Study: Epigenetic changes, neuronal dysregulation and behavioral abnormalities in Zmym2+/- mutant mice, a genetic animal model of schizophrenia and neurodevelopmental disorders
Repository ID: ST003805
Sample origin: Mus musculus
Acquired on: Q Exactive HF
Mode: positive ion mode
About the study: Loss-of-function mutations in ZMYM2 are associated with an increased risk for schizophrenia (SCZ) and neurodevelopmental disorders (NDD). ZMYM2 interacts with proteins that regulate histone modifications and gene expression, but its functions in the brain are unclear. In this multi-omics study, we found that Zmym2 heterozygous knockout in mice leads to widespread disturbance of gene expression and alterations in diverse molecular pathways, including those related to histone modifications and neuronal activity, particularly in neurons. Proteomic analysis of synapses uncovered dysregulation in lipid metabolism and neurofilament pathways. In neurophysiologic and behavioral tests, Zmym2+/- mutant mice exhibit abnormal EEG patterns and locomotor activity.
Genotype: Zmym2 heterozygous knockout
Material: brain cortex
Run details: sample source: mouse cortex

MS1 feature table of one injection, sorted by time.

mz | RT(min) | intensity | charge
678.506 | 6.90 | 6.4e5 | 1
728.520 | 6.90 | 5.9e5 | 1
158.027 | 6.90 | 3.2e5 | -
742.536 | 6.90 | 2.8e5 | 2
175.140 | 6.90 | 2.3e6 | -
100.076 | 6.90 | 1.7e6 | -
116.107 | 6.90 | 1.6e6 | -
769.558 | 6.90 | 4.1e5 | 2
784.578 | 6.90 | 3.7e5 | -
301.285 | 6.91 | 1.5e6 | 1
125.091 | 6.91 | 1.0e6 | 1
90.091 | 6.91 | 6.7e5 | -
182.081 | 6.91 | 1.5e6 | -
114.067 | 6.91 | 1.4e6 | -
146.165 | 6.91 | 7.0e5 | -
88.076 | 6.91 | 2.5e5 | -
74.096 | 6.92 | 5.9e5 | -
144.982 | 6.92 | 4.7e5 | -
114.066 | 6.93 | 1.6e6 | -
137.046 | 6.93 | 3.4e5 | -
87.055 | 6.93 | 3.0e5 | -
165.055 | 6.94 | 6.1e5 | -
183.085 | 6.94 | 4.3e5 | -
165.114 | 6.94 | 4.0e5 | -
372.311 | 6.94 | 1.0e6 | 1
83.060 | 6.94 | 3.6e5 | -
146.980 | 6.94 | 2.8e5 | -
125.091 | 6.95 | 1.3e6 | -
74.096 | 6.95 | 1.1e6 | -
196.170 | 6.95 | 8.6e5 | -
97.076 | 6.95 | 3.2e5 | -
165.055 | 6.95 | 7.7e5 | 1
136.076 | 6.96 | 5.3e5 | 1
406.132 | 6.96 | 3.5e5 | 1
125.084 | 6.96 | 2.6e5 | -
116.107 | 6.96 | 1.9e6 | -
100.076 | 6.96 | 1.9e6 | -
90.091 | 6.96 | 4.6e5 | -
226.045 | 6.96 | 3.3e5 | 1
146.165 | 6.97 | 1.4e6 | -
144.982 | 6.97 | 5.6e5 | 1
186.124 | 6.98 | 4.3e5 | -
118.087 | 6.98 | 2.8e5 | -
97.076 | 6.98 | 2.7e5 | -
114.067 | 6.98 | 1.8e6 | 1
126.022 | 6.98 | 5.5e5 | -
87.055 | 6.99 | 4.1e5 | -
83.060 | 6.99 | 3.9e5 | -
123.056 | 6.99 | 3.4e5 | -
198.186 | 6.99 | 1.5e6 | -
288.290 | 6.99 | 9.2e5 | 1
90.091 | 6.99 | 4.0e5 | -
230.140 | 6.99 | 3.7e5 | -
316.321 | 6.99 | 2.9e5 | 1
130.098 | 6.99 | 2.7e5 | -
136.048 | 6.99 | 2.7e5 | -
125.071 | 6.99 | 2.5e5 | -
116.107 | 7.00 | 1.5e6 | -
74.097 | 7.00 | 2.2e6 | -
146.165 | 7.00 | 1.6e6 | -
146.980 | 7.00 | 2.6e5 | -
186.124 | 7.01 | 4.2e5 | -
83.060 | 7.01 | 3.2e5 | -
74.097 | 7.01 | 2.2e6 | -
126.022 | 7.01 | 3.9e5 | -
343.295 | 7.02 | 1.2e6 | 1
196.170 | 7.02 | 8.8e5 | -
123.056 | 7.02 | 3.0e5 | -
365.277 | 7.02 | 1.7e6 | 1
148.061 | 7.02 | 6.7e5 | -
144.982 | 7.02 | 5.4e5 | -
114.067 | 7.03 | 1.8e6 | -
100.076 | 7.03 | 1.7e6 | -
148.061 | 7.03 | 8.0e5 | 1
305.098 | 7.04 | 2.2e6 | 1
327.080 | 7.04 | 6.1e5 | 1
158.154 | 7.04 | 9.3e5 | -
138.128 | 7.04 | 3.3e5 | 1
216.086 | 7.05 | 3.4e5 | -
148.061 | 7.05 | 7.2e5 | -
189.087 | 7.07 | 4.2e5 | -
126.022 | 7.07 | 2.8e5 | -
132.102 | 7.08 | 3.0e6 | 1
114.067 | 7.08 | 1.5e6 | -
148.061 | 7.08 | 6.3e5 | -
146.980 | 7.08 | 2.6e5 | -
100.076 | 7.08 | 1.8e6 | -
86.096 | 7.09 | 1.7e6 | -
102.128 | 7.09 | 2.6e5 | -
196.170 | 7.09 | 8.2e5 | -
90.091 | 7.10 | 1.1e6 | 1
189.087 | 7.10 | 6.4e5 | -
87.055 | 7.10 | 4.2e5 | -
100.076 | 7.11 | 1.7e6 | -
133.105 | 7.11 | 1.4e6 | 1
176.066 | 7.11 | 6.4e5 | 1
90.091 | 7.12 | 1.1e6 | 1
211.069 | 7.12 | 3.2e5 | -
198.186 | 7.13 | 1.5e6 | -
176.066 | 7.13 | 7.7e5 | 1
123.056 | 7.13 | 2.9e5 | -
100.076 | 7.13 | 1.7e6 | -
785.653 | 7.13 | 3.3e5 | 1
196.170 | 7.13 | 8.8e5 | -
146.165 | 7.14 | 1.3e6 | -
176.066 | 7.14 | 6.0e5 | -
186.124 | 7.14 | 4.5e5 | -
116.107 | 7.14 | 4.3e5 | -
150.058 | 7.15 | 1.9e6 | -
186.124 | 7.15 | 4.3e5 | -
133.032 | 7.15 | 3.9e5 | -
192.160 | 7.16 | 3.3e5 | -
116.107 | 7.16 | 4.0e5 | -
104.053 | 7.16 | 2.7e5 | -
146.165 | 7.17 | 1.4e6 | -
100.076 | 7.17 | 1.6e6 | -
198.186 | 7.17 | 1.4e6 | -
87.055 | 7.17 | 4.1e5 | -
759.637 | 7.18 | 5.5e5 | 1
186.124 | 7.18 | 4.7e5 | -
194.023 | 7.18 | 4.2e5 | -
101.071 | 7.18 | 3.4e6 | -
104.053 | 7.19 | 5.4e5 | 1
757.621 | 7.19 | 4.2e5 | 1
192.160 | 7.20 | 7.2e5 | -
100.076 | 7.20 | 1.7e6 | -
133.032 | 7.20 | 1.3e6 | 1
192.160 | 7.21 | 7.1e5 | -
81.288 | 7.21 | 2.8e5 | -
86.096 | 7.22 | 1.8e6 | -
184.074 | 7.23 | 8.3e5 | -
367.150 | 7.23 | 2.8e5 | -
81.288 | 7.24 | 1.2e6 | -
124.087 | 7.24 | 2.6e6 | -
133.105 | 7.25 | 7.9e5 | 1
81.289 | 7.25 | 6.1e5 | -
81.400 | 7.25 | 4.9e5 | -
75.100 | 7.25 | 3.4e5 | -
100.076 | 7.25 | 1.6e6 | -
133.105 | 7.25 | 8.9e5 | 1
182.902 | 7.25 | 2.6e5 | 2
81.288 | 7.26 | 1.5e6 | -
184.074 | 7.26 | 1.4e6 | -
81.289 | 7.26 | 7.2e5 | -
81.399 | 7.26 | 7.0e5 | -
182.899 | 7.26 | 4.1e5 | -
754.089 | 7.26 | 3.8e5 | -
87.100 | 7.26 | 2.5e5 | -
751.572 | 7.27 | 1.8e6 | 1
100.076 | 7.27 | 1.6e6 | -
101.071 | 7.27 | 1.0e6 | -
114.067 | 7.27 | 9.3e5 | -
81.064 | 7.27 | 5.4e5 | -
769.562 | 7.27 | 3.4e5 | 1
81.065 | 7.27 | 3.1e5 | -
124.087 | 7.29 | 2.6e6 | -
184.074 | 7.29 | 9.4e5 | -
124.087 | 7.30 | 2.7e6 | -
186.124 | 7.30 | 3.8e5 | -
717.591 | 7.30 | 2.5e5 | -
100.076 | 7.31 | 1.7e6 | -
75.100 | 7.31 | 4.5e5 | -
114.067 | 7.32 | 1.1e6 | -
295.166 | 7.32 | 2.9e5 | -
116.107 | 7.32 | 2.5e5 | -
124.087 | 7.32 | 2.8e6 | -
196.170 | 7.32 | 8.7e5 | -
100.076 | 7.32 | 1.6e6 | -
146.165 | 7.32 | 1.2e6 | -
102.128 | 7.32 | 1.1e6 | -
101.071 | 7.32 | 1.0e6 | -
703.575 | 7.33 | 3.3e6 | 1
198.186 | 7.33 | 1.4e6 | -
143.154 | 7.33 | 3.1e5 | -
725.557 | 7.33 | 5.4e5 | 1
132.102 | 7.34 | 1.5e6 | -
90.091 | 7.34 | 2.7e5 | -
116.107 | 7.35 | 2.8e5 | -
192.160 | 7.35 | 3.0e5 | 1
146.165 | 7.36 | 1.4e6 | -
102.128 | 7.36 | 1.2e6 | -
114.067 | 7.36 | 1.2e6 | -
132.102 | 7.36 | 1.2e6 | -
143.154 | 7.36 | 3.2e5 | -
124.087 | 7.36 | 2.8e6 | -
198.185 | 7.36 | 1.5e6 | -
196.170 | 7.36 | 8.9e5 | -
165.114 | 7.36 | 3.9e5 | -
118.087 | 7.36 | 2.8e5 | 1
161.092 | 7.36 | 2.8e5 | 1
100.112 | 7.36 | 2.6e5 | -
123.056 | 7.36 | 2.6e5 | -
186.124 | 7.37 | 5.0e5 | 1
75.100 | 7.37 | 4.7e5 | -
158.027 | 7.37 | 3.3e5 | -
146.092 | 7.37 | 4.9e5 | -
100.076 | 7.37 | 1.6e6 | -
102.128 | 7.38 | 1.3e6 | -
258.108 | 7.38 | 3.1e5 | 1
226.952 | 7.38 | 1.0e6 | -
100.076 | 7.39 | 1.5e6 | -
158.964 | 7.39 | 2.8e5 | -
146.093 | 7.39 | 3.2e6 | 1
75.100 | 7.39 | 5.1e5 | -
124.087 | 7.40 | 2.5e6 | -
90.977 | 7.40 | 1.2e6 | -
102.128 | 7.40 | 1.4e6 | -
101.071 | 7.40 | 9.3e5 | -
196.170 | 7.40 | 8.4e5 | -
186.124 | 7.40 | 3.8e5 | -
158.964 | 7.41 | 1.7e6 | -
198.186 | 7.41 | 1.3e6 | -
100.076 | 7.41 | 1.6e6 | -
232.116 | 7.42 | 4.5e5 | 1
100.112 | 7.42 | 2.7e5 | -
104.107 | 7.43 | 3.3e5 | -
196.170 | 7.44 | 7.2e5 | -
634.876 | 7.44 | 3.7e5 | -
362.926 | 7.45 | 2.4e6 | 1
430.914 | 7.45 | 1.8e6 | 1
294.939 | 7.45 | 1.6e6 | 1
498.902 | 7.45 | 9.0e5 | 1
566.889 | 7.45 | 5.4e5 | 1
170.129 | 7.45 | 5.0e5 | -
756.551 | 7.45 | 3.7e5 | 1
702.863 | 7.45 | 3.5e5 | -
102.128 | 7.45 | 1.7e6 | -
114.067 | 7.46 | 7.1e5 | -
104.107 | 7.46 | 4.8e5 | 1
143.154 | 7.46 | 3.6e5 | -
100.112 | 7.47 | 2.6e5 | -
146.165 | 7.48 | 8.2e5 | -
104.107 | 7.48 | 4.9e5 | -
143.154 | 7.49 | 3.5e5 | -
124.087 | 7.49 | 2.3e6 | -
198.186 | 7.50 | 1.4e6 | -
158.027 | 7.51 | 3.1e5 | -
124.087 | 7.51 | 2.3e6 | -
118.087 | 7.52 | 2.2e6 | -
102.128 | 7.53 | 2.2e6 | -
170.129 | 7.53 | 6.4e5 | -
104.107 | 7.53 | 5.0e5 | -
158.027 | 7.53 | 3.7e5 | -
162.050 | 7.54 | 8.2e5 | -
298.025 | 7.54 | 5.5e5 | 1
80.131 | 7.55 | 1.8e6 | -
143.154 | 7.55 | 3.8e5 | -
100.112 | 7.55 | 3.0e5 | -
306.075 | 7.55 | 2.7e5 | -
124.087 | 7.56 | 2.3e6 | -
102.128 | 7.56 | 2.6e6 | -
100.076 | 7.56 | 1.7e6 | -
104.107 | 7.56 | 3.9e5 | -
114.067 | 7.56 | 1.2e6 | -
162.050 | 7.56 | 1.1e6 | 1
143.154 | 7.56 | 3.5e5 | -
170.101 | 7.57 | 1.1e6 | 1
127.140 | 7.57 | 7.5e5 | 1
102.128 | 7.57 | 2.7e6 | -
100.076 | 7.57 | 1.8e6 | -
72.081 | 7.58 | 2.1e6 | 1
125.131 | 7.58 | 4.1e5 | 1
756.551 | 7.58 | 3.2e5 | -
102.128 | 7.59 | 2.8e6 | -
170.101 | 7.59 | 1.0e6 | 1
127.140 | 7.59 | 8.4e5 | 1
119.090 | 7.59 | 5.1e5 | 1
158.027 | 7.59 | 3.6e5 | -
202.180 | 7.59 | 2.7e5 | 1
229.155 | 7.60 | 3.5e5 | -
124.087 | 7.60 | 2.0e6 | -
75.100 | 7.60 | 5.6e5 | -
162.076 | 7.60 | 2.7e5 | -
72.081 | 7.61 | 1.4e6 | -
141.066 | 7.61 | 3.2e5 | 1
102.128 | 7.61 | 2.9e6 | 1
196.170 | 7.61 | 8.0e5 | -
83.060 | 7.61 | 3.0e5 | -
198.185 | 7.61 | 1.5e6 | -
104.107 | 7.61 | 4.1e5 | -
148.097 | 7.62 | 3.8e5 | 1
143.154 | 7.62 | 3.5e5 | -
225.135 | 7.62 | 3.3e5 | -
171.186 | 7.62 | 3.2e5 | -
100.112 | 7.63 | 3.0e5 | -
196.170 | 7.64 | 9.5e5 | 1
101.071 | 7.64 | 6.5e5 | -
144.982 | 7.64 | 4.2e5 | 1
143.154 | 7.64 | 3.6e5 | -
162.076 | 7.64 | 9.6e5 | 1
125.071 | 7.64 | 2.5e5 | 1
102.128 | 7.64 | 2.7e6 | -
198.186 | 7.64 | 1.5e6 | -
158.027 | 7.64 | 3.5e5 | -
124.087 | 7.65 | 2.1e6 | -
100.076 | 7.65 | 1.8e6 | -
104.071 | 7.65 | 1.3e6 | -
165.114 | 7.65 | 5.2e5 | 1
137.046 | 7.65 | 5.2e5 | -
137.046 | 7.67 | 5.5e5 | -
300.107 | 7.67 | 3.1e5 | 1
148.035 | 7.67 | 2.8e5 | -
349.054 | 7.68 | 1.3e6 | 1
196.170 | 7.68 | 8.9e5 | -
590.322 | 7.68 | 4.4e5 | 1
158.027 | 7.68 | 3.7e5 | 1
568.340 | 7.68 | 1.7e6 | 1
114.067 | 7.69 | 1.5e6 | -
371.036 | 7.69 | 3.0e5 | 1
566.322 | 7.69 | 5.6e5 | 1
120.066 | 7.69 | 4.3e5 | -
278.125 | 7.69 | 2.9e5 | 1
114.067 | 7.70 | 1.6e6 | 1
84.044 | 7.70 | 9.4e5 | -
192.025 | 7.70 | 4.7e5 | -
105.068 | 7.70 | 7.7e5 | -
178.144 | 7.71 | 5.0e5 | -
106.086 | 7.71 | 1.4e6 | -
223.972 | 7.72 | 3.0e6 | -
88.047 | 7.72 | 2.2e6 | -
606.296 | 7.72 | 6.9e5 | 1
164.009 | 7.72 | 3.8e5 | -
171.186 | 7.72 | 3.6e5 | -
550.388 | 7.72 | 3.6e5 | 1
80.050 | 7.72 | 2.9e5 | -
582.296 | 7.72 | 3.0e6 | 1
207.998 | 7.72 | 1.8e6 | -
106.075 | 7.72 | 9.2e5 | -
798.541 | 7.72 | 9.1e5 | 1
179.983 | 7.73 | 3.2e6 | -
102.055 | 7.73 | 2.5e6 | 1
100.076 | 7.73 | 1.8e6 | -
120.066 | 7.73 | 1.6e6 | 1
195.978 | 7.73 | 1.2e6 | -
772.525 | 7.73 | 8.2e5 | 1
290.847 | 7.73 | 2.1e6 | -
124.923 | 7.73 | 1.4e6 | -
174.896 | 7.73 | 1.1e6 | -
588.343 | 7.73 | 4.2e5 | 1
666.257 | 7.73 | 4.0e5 | 1
102.055 | 7.73 | 2.5e6 | 1
245.954 | 7.73 | 9.4e5 | 1
644.273 | 7.73 | 6.1e5 | 1
430.963 | 7.73 | 2.9e5 | -
387.010 | 7.73 | 2.6e5 | -
329.915 | 7.74 | 5.2e5 | -
408.981 | 7.74 | 2.4e6 | 1
120.066 | 7.74 | 1.4e6 | -
263.944 | 7.74 | 7.6e5 | 1
347.905 | 7.74 | 5.6e5 | -
371.025 | 7.74 | 3.1e5 | -
446.937 | 7.75 | 2.2e6 | 1
484.893 | 7.75 | 1.2e6 | 1
359.905 | 7.75 | 4.4e5 | -
669.902 | 7.75 | 2.8e5 | -
195.978 | 7.75 | 2.3e6 | 1
568.855 | 7.76 | 6.6e5 | -
652.816 | 7.76 | 4.6e5 | -
654.814 | 7.76 | 2.6e5 | -
736.777 | 7.76 | 2.6e5 | -
279.939 | 7.76 | 2.7e5 | -
570.852 | 7.76 | 2.6e5 | -
429.851 | 7.77 | 2.5e6 | 1
513.813 | 7.77 | 1.8e6 | 1
181.962 | 7.77 | 1.2e6 | -
397.861 | 7.77 | 4.8e5 | -
765.696 | 7.77 | 3.0e5 | 1
148.064 | 7.77 | 2.7e5 | -
597.774 | 7.77 | 1.3e6 | -
599.772 | 7.77 | 7.2e5 | 1
681.734 | 7.77 | 5.9e5 | -
564.324 | 7.77 | 3.0e5 | -
149.064 | 7.77 | 2.4e6 | -
123.928 | 7.77 | 5.4e5 | -
683.732 | 7.77 | 3.7e5 | 1
195.978 | 7.78 | 1.5e6 | -
462.766 | 7.78 | 3.3e5 | -
374.808 | 7.78 | 2.6e6 | 1
626.692 | 7.78 | 8.4e5 | 1
252.046 | 7.78 | 8.3e5 | 1
646.288 | 7.78 | 7.2e5 | -
210.882 | 7.78 | 4.2e5 | -
126.921 | 7.78 | 3.5e5 | -
542.732 | 7.79 | 2.7e6 | 1
296.813 | 7.79 | 8.8e5 | -
710.654 | 7.79 | 5.0e5 | 1
546.728 | 7.79 | 2.8e5 | -
106.050 | 7.79 | 1.7e6 | -
274.873 | 7.79 | 1.1e6 | -
294.843 | 7.79 | 7.8e5 | -
190.912 | 7.79 | 4.5e5 | -
433.846 | 7.79 | 4.2e5 | -
464.736 | 7.79 | 4.0e5 | -
601.769 | 7.79 | 3.4e5 | -
517.808 | 7.79 | 3.3e5 | -
548.698 | 7.79 | 2.6e5 | -
174.896 | 7.80 | 3.2e6 | -
380.774 | 7.80 | 7.2e5 | -
349.884 | 7.81 | 1.1e6 | 1
214.850 | 7.81 | 1.0e6 | -
